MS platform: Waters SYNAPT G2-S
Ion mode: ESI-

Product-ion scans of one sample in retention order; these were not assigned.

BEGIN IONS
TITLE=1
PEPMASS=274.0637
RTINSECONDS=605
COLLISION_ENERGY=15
257.0485 26
256.0533 47
255.0518 100
239.0388 6
239.0200 8
238.0423 14
237.0408 49
221.0091 5
213.1304 6
200.9093 9
194.2424 6
177.0750 14
175.0573 6
153.9720 9
152.9708 10
152.9664 10
136.9725 10
136.9543 12
134.9576 45
132.1294 6
125.1647 8
120.9412 13
118.9632 22
97.1139 6
94.9820 5
86.9979 5
76.9707 5
69.0790 7
END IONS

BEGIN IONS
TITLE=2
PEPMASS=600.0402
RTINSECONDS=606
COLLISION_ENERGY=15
600.0400 100
584.0341 5
583.0441 3
583.0256 4
582.0352 4
582.0233 6
568.0067 5
567.0114 5
566.9988 3
566.0349 4
565.0264 3
549.0003 3
511.3186 3
488.1006 4
477.9727 3
464.9412 6
463.9433 9
462.9461 11
423.2559 4
420.2625 3
416.0017 3
358.8811 6
343.8565 3
283.2634 30
241.0129 7
215.2587 3
152.9983 4
96.9693 3
END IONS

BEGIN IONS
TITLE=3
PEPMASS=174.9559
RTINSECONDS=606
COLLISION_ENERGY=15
147.4146 100
END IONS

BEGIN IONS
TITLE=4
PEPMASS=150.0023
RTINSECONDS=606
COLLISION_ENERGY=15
150.0010 100
134.9564 24
106.9956 18
END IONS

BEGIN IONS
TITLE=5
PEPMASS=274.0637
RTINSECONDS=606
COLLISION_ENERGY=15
257.0551 9
257.0466 11
256.0530 33
255.0512 100
239.0417 6
239.0195 7
238.0427 16
237.0409 53
235.0242 7
222.0178 4
177.0742 8
176.0631 5
161.0422 7
154.9642 7
153.9688 7
152.9679 20
136.9740 8
136.9524 8
135.9581 20
134.9575 50
120.9420 28
119.9351 5
118.9620 13
94.9801 4
76.9706 5
END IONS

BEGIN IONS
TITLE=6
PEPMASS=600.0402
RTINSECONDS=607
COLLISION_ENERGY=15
600.0420 100
584.0428 5
584.0273 6
583.0298 6
582.0268 7
567.9875 4
567.0057 8
534.1094 3
512.2595 3
464.9446 5
463.9456 5
462.9462 19
442.9677 5
430.9219 5
412.9922 3
356.9058 3
344.8663 3
343.8458 3
322.1616 3
315.7655 3
315.0533 3
285.2733 4
284.8607 3
284.2704 10
283.2643 35
241.0141 3
223.0033 4
152.9940 4
END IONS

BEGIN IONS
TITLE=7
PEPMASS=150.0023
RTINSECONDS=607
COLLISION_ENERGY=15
150.0007 100
134.9590 43
END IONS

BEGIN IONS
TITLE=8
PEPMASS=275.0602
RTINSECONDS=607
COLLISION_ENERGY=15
257.0595 31
257.0526 100
256.0521 55
239.0383 60
239.0190 18
239.0085 16
238.0461 20
238.0378 27
220.7455 20
215.2427 15
198.1440 14
196.7916 32
184.9574 19
178.0763 23
166.0520 20
155.8728 19
154.9648 23
137.0223 17
136.9577 55
136.9530 30
134.9573 30
120.9447 16
107.9751 17
97.8897 20
84.0495 29
76.9723 27
68.9638 18
52.0756 15
END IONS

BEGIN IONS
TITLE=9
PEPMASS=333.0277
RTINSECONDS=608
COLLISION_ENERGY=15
333.0289 90
319.0263 17
315.0163 100
297.0022 27
281.9828 18
280.9805 14
272.1658 18
271.1492 25
253.0717 15
237.0453 25
214.8787 41
212.9360 25
209.9492 26
196.9384 20
196.9222 25
196.9024 13
194.9251 27
179.0520 13
178.1265 17
164.9147 14
156.8941 16
154.9473 20
152.9681 16
139.8934 31
136.9367 34
134.9585 25
111.0807 14
79.9034 15
END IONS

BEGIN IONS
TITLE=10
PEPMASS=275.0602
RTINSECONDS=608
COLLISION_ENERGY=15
275.0571 9
259.1345 14
257.0578 14
257.0514 18
257.0452 29
256.0519 100
255.0527 13
244.9718 16
240.1495 11
239.0374 14
238.0444 45
237.0218 8
201.1125 14
183.0953 12
179.0717 11
179.0521 8
175.0610 11
162.0441 8
153.9694 11
138.9742 11
136.9545 24
135.9563 13
134.9590 33
121.9408 19
121.9351 19
120.9597 29
119.9618 17
118.9621 14
END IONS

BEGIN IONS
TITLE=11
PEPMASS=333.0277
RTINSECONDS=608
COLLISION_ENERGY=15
333.0276 74
316.1882 12
316.0248 16
315.0271 12
315.0163 82
313.0015 8
312.0242 10
299.0088 29
298.0016 13
283.9481 13
243.1008 8
214.9535 10
214.8813 8
212.9327 29
212.1070 13
211.9573 9
209.9502 10
209.9446 15
196.9404 18
196.9212 7
195.9271 11
194.9259 100
182.9140 17
180.9057 9
156.8953 10
154.9489 9
140.8998 8
136.9344 19
END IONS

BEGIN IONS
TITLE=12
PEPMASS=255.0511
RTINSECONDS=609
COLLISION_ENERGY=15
255.0497 30
239.0401 7
239.0221 38
237.0417 100
227.0787 6
221.0087 32
215.0393 6
209.0317 12
193.1061 10
189.1156 12
187.1334 11
183.1384 6
163.0223 61
147.0826 5
141.0362 9
137.9761 7
136.9940 23
134.9589 26
121.9447 8
120.9417 17
118.9640 54
END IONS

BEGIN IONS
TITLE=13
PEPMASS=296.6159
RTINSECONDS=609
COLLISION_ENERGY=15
292.2724 19
260.1380 28
252.0667 46
250.8566 12
235.0239 17
233.9749 11
223.0899 53
211.1364 38
203.1266 40
200.0350 20
183.0848 13
157.0326 10
151.0511 11
148.0853 11
139.0274 22
133.9437 17
132.9427 33
132.0766 14
124.0059 26
96.9604 100
73.0296 16
END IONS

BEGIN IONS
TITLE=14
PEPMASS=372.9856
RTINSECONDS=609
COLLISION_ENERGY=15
356.9746 35
355.1528 16
330.1686 14
329.9992 34
328.9966 92
328.9749 25
327.9782 18
327.0580 16
326.9797 100
324.9646 51
310.9850 24
308.9741 27
306.9514 16
286.9278 13
253.0698 17
235.1125 13
225.1326 13
224.9183 26
208.9044 14
207.9676 16
206.8877 44
197.9451 14
193.9077 16
192.8713 13
177.0940 14
119.0001 17
109.0417 15
71.0522 21
END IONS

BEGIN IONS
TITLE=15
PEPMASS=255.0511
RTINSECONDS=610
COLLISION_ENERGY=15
240.0192 39
239.0262 12
239.0168 52
237.0404 100
236.0307 30
235.0214 27
224.0222 14
221.0067 25
220.8799 18
195.0682 10
194.9275 15
189.1144 29
178.0529 15
146.0318 15
136.9718 27
134.9568 41
122.9706 39
122.0812 8
120.9440 17
118.9625 20
118.9401 36
93.0023 28
END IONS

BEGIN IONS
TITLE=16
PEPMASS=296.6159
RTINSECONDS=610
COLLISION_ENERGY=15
294.1214 26
281.1368 38
269.9368 26
268.9389 20
255.0588 32
255.0503 24
237.1839 62
231.1557 30
229.1449 30
215.1424 26
211.0600 74
208.0792 32
155.1093 35
136.9375 26
124.0066 97
96.9611 100
96.9568 13
79.9594 32
END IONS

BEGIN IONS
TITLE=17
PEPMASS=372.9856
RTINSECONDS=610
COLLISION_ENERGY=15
370.0741 16
358.1225 23
344.9920 15
341.9576 22
330.9934 32
329.9978 56
328.9959 100
328.9806 33
326.9766 98
325.9680 16
324.9636 41
311.9926 29
310.9890 16
308.9692 17
307.9622 19
306.9572 19
268.9416 15
261.1436 20
229.0517 20
222.9189 30
208.9008 23
207.8968 23
206.8878 46
177.0722 31
177.0393 18
171.0329 16
161.0406 19
91.0228 16
END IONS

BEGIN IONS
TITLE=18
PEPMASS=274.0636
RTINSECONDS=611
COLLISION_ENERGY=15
258.0563 11
257.0500 33
256.0525 86
255.0505 100
239.0438 10
239.0203 12
238.0456 14
238.0413 21
237.0403 81
226.9799 10
222.0125 7
221.0101 7
178.0750 8
175.0595 7
161.0421 6
154.9682 7
153.9677 7
152.9677 37
136.9739 12
136.9573 10
135.9586 13
134.9574 73
120.9595 8
120.9413 20
119.9348 6
118.9632 28
94.9804 5
91.9052 6
END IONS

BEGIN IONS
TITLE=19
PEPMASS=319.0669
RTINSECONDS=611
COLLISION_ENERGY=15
274.0638 8
273.0617 32
257.0538 6
256.0513 22
255.0506 100
237.0410 21
152.9670 8
136.9731 4
134.9583 11
END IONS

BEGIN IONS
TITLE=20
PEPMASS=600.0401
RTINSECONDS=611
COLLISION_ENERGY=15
600.0421 100
592.0062 3
584.0417 3
583.0413 8
582.0281 6
568.9987 3
568.3204 2
567.0100 7
565.0244 4
563.0192 2
549.0020 3
464.9581 2
464.9419 3
463.9455 7
462.9455 17
429.4315 3
419.2536 3
358.8804 3
325.9436 3
315.0502 4
284.8669 3
284.2695 4
283.2643 21
283.2574 10
241.0115 9
184.1113 3
152.9973 5
125.0380 2
END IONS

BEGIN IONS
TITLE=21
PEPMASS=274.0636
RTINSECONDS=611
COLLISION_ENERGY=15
257.0508 14
256.0574 17
256.0492 24
255.0521 100
239.0396 8
239.0203 5
238.0439 13
237.0411 33
235.0242 5
221.0096 5
154.9640 6
152.9677 18
136.9742 15
136.9562 4
135.9575 8
134.9577 44
120.9423 21
118.9621 14
116.9468 5
76.9696 4
END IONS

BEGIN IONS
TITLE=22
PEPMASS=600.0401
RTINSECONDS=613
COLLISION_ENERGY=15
600.0410 100
585.0446 5
584.0400 3
583.0408 4
582.0334 7
581.2596 2
567.0070 5
565.0258 5
564.0108 2
464.9377 6
463.9441 10
462.9436 28
451.2793 2
444.9355 5
360.0226 2
358.8778 4
357.8749 5
343.8601 3
342.8498 2
326.1491 3
315.0471 6
284.8634 2
284.2682 9
283.8375 2
283.2634 21
241.0124 8
199.1138 2
78.9614 3
END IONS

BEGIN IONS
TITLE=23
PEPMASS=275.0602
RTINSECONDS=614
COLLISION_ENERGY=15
275.0587 12
260.1308 11
259.1374 11
258.0532 45
257.0471 100
256.0519 77
256.0410 16
255.0504 30
241.1255 13
240.0428 26
239.0506 43
239.0432 20
239.0345 28
238.0419 45
237.0182 19
178.0785 10
176.0553 18
161.0445 25
156.9635 10
156.9263 18
154.9720 11
137.9382 12
136.9732 27
136.9547 74
135.9567 24
121.9395 12
120.9576 16
119.9316 18
END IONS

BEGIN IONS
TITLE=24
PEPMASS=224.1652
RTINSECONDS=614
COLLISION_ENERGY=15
224.1643 100
208.9762 3
208.8653 6
166.0846 11
150.0569 3
END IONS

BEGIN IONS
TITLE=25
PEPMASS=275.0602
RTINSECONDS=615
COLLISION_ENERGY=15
259.0486 13
258.3004 9
257.0564 20
257.0451 52
256.0514 100
239.0495 14
239.0430 14
239.0353 27
238.0389 19
236.0355 8
231.1090 11
224.0201 8
210.9717 7
183.0508 11
163.0390 7
154.9743 9
154.9652 35
152.9676 18
139.1150 7
136.9540 58
135.9543 8
134.9597 12
122.9399 24
121.9432 10
120.9576 8
120.9417 22
115.9917 6
74.9913 11
END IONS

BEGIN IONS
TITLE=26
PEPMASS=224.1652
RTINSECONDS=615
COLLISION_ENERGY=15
224.1653 100
166.0864 9
159.1046 5
151.0638 8
END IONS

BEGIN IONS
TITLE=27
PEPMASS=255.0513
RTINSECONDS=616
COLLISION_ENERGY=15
255.0549 20
240.0491 22
239.1612 22
239.0198 52
237.0397 100
237.0039 31
222.9467 26
221.0088 11
221.0020 27
219.8594 23
214.1319 15
211.8745 14
185.1186 10
176.0824 21
172.0001 12
165.1297 37
164.0230 29
152.9685 14
145.9434 16
134.9573 48
125.0610 22
121.0275 11
120.9611 12
120.9418 43
118.9642 18
118.9600 14
116.9441 14
101.1203 12
END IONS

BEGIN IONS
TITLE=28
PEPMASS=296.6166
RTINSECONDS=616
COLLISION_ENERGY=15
291.3312 44
284.2474 36
283.0766 40
282.9552 65
282.0854 100
281.1525 62
278.1860 31
275.1259 44
263.1064 29
253.0556 45
249.0907 49
241.1600 42
239.0697 38
237.2412 67
237.1682 53
235.1647 33
228.0418 36
213.1477 33
194.9258 35
192.1778 29
131.9284 42
124.0072 29
106.9812 38
98.9548 93
96.9609 49
79.9573 43
END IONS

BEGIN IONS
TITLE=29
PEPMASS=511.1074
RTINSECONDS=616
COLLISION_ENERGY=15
511.1140 8
496.1064 8
495.1063 8
495.0942 22
494.0958 27
493.4867 6
493.0981 100
482.2589 4
476.4974 4
448.3052 4
392.0117 6
386.0427 4
374.0064 4
373.0048 12
269.9497 8
268.9381 4
256.9232 6
254.9270 13
124.0048 6
106.9807 6
END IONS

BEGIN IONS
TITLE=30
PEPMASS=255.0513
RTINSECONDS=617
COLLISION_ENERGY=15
255.0509 50
239.0215 42
238.0401 20
237.0396 32
228.0636 13
226.0558 11
223.0135 9
222.0106 11
221.0101 10
194.9246 9
194.0331 9
177.0377 13
159.0218 11
155.9886 26
155.0153 18
134.9585 53
120.9400 34
118.9637 100
109.0137 14
76.9712 11
END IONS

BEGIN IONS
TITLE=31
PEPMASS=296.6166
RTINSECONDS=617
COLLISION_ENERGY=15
292.1208 28
282.9620 70
230.0214 33
217.1578 91
203.0517 65
183.0112 37
150.9947 100
132.9431 26
115.0416 86
101.9391 32
81.9616 56
79.9537 79
END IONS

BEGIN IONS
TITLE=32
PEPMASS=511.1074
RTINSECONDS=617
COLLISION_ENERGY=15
511.1086 6
495.1148 5
495.0979 30
494.1011 50
493.0974 100
450.4482 5
376.0186 6
375.0225 8
357.0048 5
254.9294 10
181.0304 4
END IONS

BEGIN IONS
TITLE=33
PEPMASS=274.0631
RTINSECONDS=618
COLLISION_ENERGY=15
257.0504 10
256.0535 38
255.0517 100
243.8388 7
239.0177 9
238.0423 23
237.0409 55
235.0253 7
200.0595 7
193.8487 14
177.0761 10
175.0586 8
152.9692 35
136.9742 9
136.9545 11
135.9581 10
134.9574 59
120.9416 26
120.9104 8
119.9357 7
118.9617 19
116.9464 9
81.8805 7
78.0170 9
77.9007 10
72.9082 7
60.9947 8
57.9105 9
END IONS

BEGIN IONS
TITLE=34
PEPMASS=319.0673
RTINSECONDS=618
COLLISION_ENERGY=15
274.0613 8
273.0620 21
256.0531 18
255.0508 100
239.0193 4
237.0402 20
152.9685 7
136.9734 4
134.9572 10
120.9419 8
118.9629 6
END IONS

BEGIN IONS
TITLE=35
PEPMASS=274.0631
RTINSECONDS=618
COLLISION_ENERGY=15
257.0459 10
256.0544 18
255.0510 100
239.0415 6
239.0187 7
238.0410 14
237.0406 41
177.0748 6
152.9676 19
135.9566 4
134.9579 46
120.9425 12
119.9625 4
119.9339 4
118.9625 19
94.9801 4
END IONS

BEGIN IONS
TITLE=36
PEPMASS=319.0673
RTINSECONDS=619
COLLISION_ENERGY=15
273.0602 36
257.0496 10
256.0530 24
255.0517 100
239.0201 4
238.0438 6
237.0399 26
177.0750 8
152.9676 7
136.9740 5
134.9577 15
120.9428 5
118.9622 8
END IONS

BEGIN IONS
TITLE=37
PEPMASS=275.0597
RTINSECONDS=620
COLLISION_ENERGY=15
258.0512 11
257.0614 11
257.0505 68
256.8913 9
256.0519 100
251.1325 14
240.0188 16
239.0326 8
238.0439 21
238.0372 11
228.9668 10
195.1213 9
161.0420 11
154.9677 14
153.9682 15
152.9657 8
140.0101 9
137.9706 13
136.9546 18
135.9595 25
134.9581 41
122.9391 37
122.9301 14
121.9411 12
121.9282 12
120.9603 27
119.9603 13
118.9631 20
END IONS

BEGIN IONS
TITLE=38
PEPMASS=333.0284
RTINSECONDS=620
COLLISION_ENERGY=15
333.0274 88
317.0162 57
316.1725 28
316.0184 100
315.3000 58
315.0376 32
315.0173 93
298.0942 26
294.9940 86
282.9515 31
280.9788 35
223.0412 29
215.9482 28
212.9329 76
211.9542 27
201.8592 25
196.9573 62
196.9210 28
196.9024 25
194.9289 77
194.9197 85
180.9086 70
156.8965 34
154.9495 35
139.8921 25
133.0658 28
127.1116 28
126.0186 42
END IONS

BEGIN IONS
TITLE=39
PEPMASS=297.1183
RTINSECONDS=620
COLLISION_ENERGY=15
297.1174 98
282.9566 8
270.0977 14
267.9370 18
262.1281 17
255.0501 18
254.1893 11
238.2575 10
237.0464 16
237.0392 30
229.1456 10
227.1287 14
223.1327 18
222.0334 25
221.1905 10
209.0606 23
209.0525 14
198.0762 16
187.1119 15
184.0181 12
161.9938 22
136.9723 14
96.9605 100
81.9536 11
76.9712 24
END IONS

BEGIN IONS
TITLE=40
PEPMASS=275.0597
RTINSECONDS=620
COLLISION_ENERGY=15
259.1355 24
258.0518 22
257.0576 14
257.0497 74
256.0523 100
241.1288 30
240.0229 10
239.0368 19
239.0203 15
238.0428 40
237.0493 9
223.0216 9
193.0503 9
178.0754 17
177.0606 9
154.9753 12
154.9650 22
153.9685 29
139.9737 11
138.9686 10
136.9559 19
135.9566 33
134.9581 41
133.0678 11
120.9601 16
120.9415 42
118.9635 16
76.9701 9
END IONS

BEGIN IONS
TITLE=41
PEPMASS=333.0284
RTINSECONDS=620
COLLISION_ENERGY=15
333.0331 53
333.0251 52
317.0156 24
316.0191 52
315.0221 59
315.0167 100
313.9890 15
313.0060 14
297.0068 56
273.2449 15
236.0217 14
222.9872 16
214.9517 14
212.9357 16
210.9531 26
209.9483 20
199.8580 13
196.9409 45
194.9253 61
180.9070 19
171.0864 16
156.8945 25
154.9650 17
141.1288 18
136.9359 14
135.9564 15
135.0452 16
121.0305 16
END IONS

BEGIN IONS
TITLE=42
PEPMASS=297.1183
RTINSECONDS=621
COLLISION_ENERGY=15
282.9956 23
281.2318 14
281.1694 14
281.0219 14
280.7260 43
263.1056 22
256.2245 28
255.1596 39
255.0555 56
254.0887 17
253.0319 23
243.1151 36
237.0398 25
232.0986 25
205.1600 24
198.0578 21
196.0170 22
183.1379 16
173.1167 22
106.9797 17
83.0500 27
80.9613 84
80.0825 18
79.9585 100
END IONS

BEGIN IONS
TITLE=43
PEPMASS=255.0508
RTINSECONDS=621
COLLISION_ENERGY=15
255.0534 100
239.1431 26
239.0444 22
239.0213 77
238.0460 48
237.1492 29
237.0454 45
237.0392 93
223.1000 29
222.0160 50
200.9072 22
191.1473 22
158.0630 38
152.9685 17
143.0320 21
138.9533 18
135.9588 36
135.9539 25
134.9611 46
134.9561 74
122.9457 25
120.9447 37
120.9402 28
118.9622 21
76.9698 34
74.9889 21
73.0273 16
51.9142 38
END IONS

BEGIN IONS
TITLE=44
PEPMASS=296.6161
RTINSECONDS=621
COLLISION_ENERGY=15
256.1339 11
254.0833 7
253.9079 6
247.1552 9
242.1479 20
236.0237 15
230.1699 7
229.1434 18
225.1895 8
221.0085 12
217.0063 15
216.9968 15
192.9425 10
178.0573 24
175.1137 15
166.1325 22
158.9280 17
137.0630 15
124.0097 57
106.9801 46
98.9636 31
98.0806 7
96.9584 100
END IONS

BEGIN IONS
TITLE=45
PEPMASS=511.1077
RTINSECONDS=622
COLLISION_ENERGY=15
511.1056 8
496.0959 6
495.0992 25
495.0711 5
494.9543 5
494.1004 60
493.0979 100
437.0609 4
380.9687 4
376.3101 5
373.0006 8
349.1072 4
330.0001 6
328.9736 4
270.9208 5
256.9454 8
254.9263 5
END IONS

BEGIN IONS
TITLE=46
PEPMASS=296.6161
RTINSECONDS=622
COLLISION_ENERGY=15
280.8373 18
269.0589 27
255.0530 19
254.1292 17
253.1576 22
252.0910 44
251.0217 17
249.1009 30
225.1300 22
204.0638 33
166.1297 33
139.0429 41
124.0983 15
124.0078 18
121.0663 16
116.1133 28
106.9808 18
96.9607 100
END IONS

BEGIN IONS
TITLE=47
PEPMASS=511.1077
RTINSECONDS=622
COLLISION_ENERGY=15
496.1053 4
495.1087 7
495.0959 23
494.1003 47
493.0969 100
375.0207 6
374.0103 6
254.9341 5
254.9284 4
END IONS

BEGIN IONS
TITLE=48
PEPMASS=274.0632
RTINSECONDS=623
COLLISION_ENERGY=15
271.0292 5
266.0741 9
257.0487 17
256.0527 43
255.0516 100
239.0208 9
238.0463 4
238.0390 9
237.0407 34
210.8466 5
197.1159 8
154.9651 6
153.0929 5
152.9678 15
136.9754 6
136.9548 10
135.9579 12
134.9576 46
120.9421 21
118.9629 14
117.1094 8
91.0220 8
END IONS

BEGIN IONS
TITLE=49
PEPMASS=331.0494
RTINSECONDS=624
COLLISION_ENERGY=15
331.0486 52
315.0190 74
314.9547 16
313.0331 26
298.9863 17
298.0082 39
297.1551 16
297.0076 97
285.0497 19
282.9540 14
282.3267 17
280.9740 20
241.0635 32
239.0495 21
237.0560 14
214.9473 36
212.9722 19
212.9358 19
210.9546 21
196.9397 38
194.9225 100
194.0995 15
178.9320 17
169.0258 15
154.9494 15
152.9671 15
136.9779 15
136.9384 19
END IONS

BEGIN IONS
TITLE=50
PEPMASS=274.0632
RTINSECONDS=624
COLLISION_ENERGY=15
258.0514 5
257.0490 18
256.0529 21
255.0510 100
240.0172 5
239.0203 11
238.0401 10
237.0401 52
235.0264 5
153.9684 7
152.9677 28
136.9726 9
136.9547 7
135.9570 8
134.9576 56
120.9418 15
118.9621 17
END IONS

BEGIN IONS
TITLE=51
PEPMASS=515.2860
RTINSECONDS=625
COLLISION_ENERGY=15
515.2863 100
502.4583 2
497.0992 1
496.2650 1
496.0933 1
491.6787 1
475.2661 1
471.0835 1
470.0946 1
448.3155 1
340.9772 1
314.2484 1
299.1256 1
274.9161 1
176.9577 1
125.0330 1
124.0071 3
END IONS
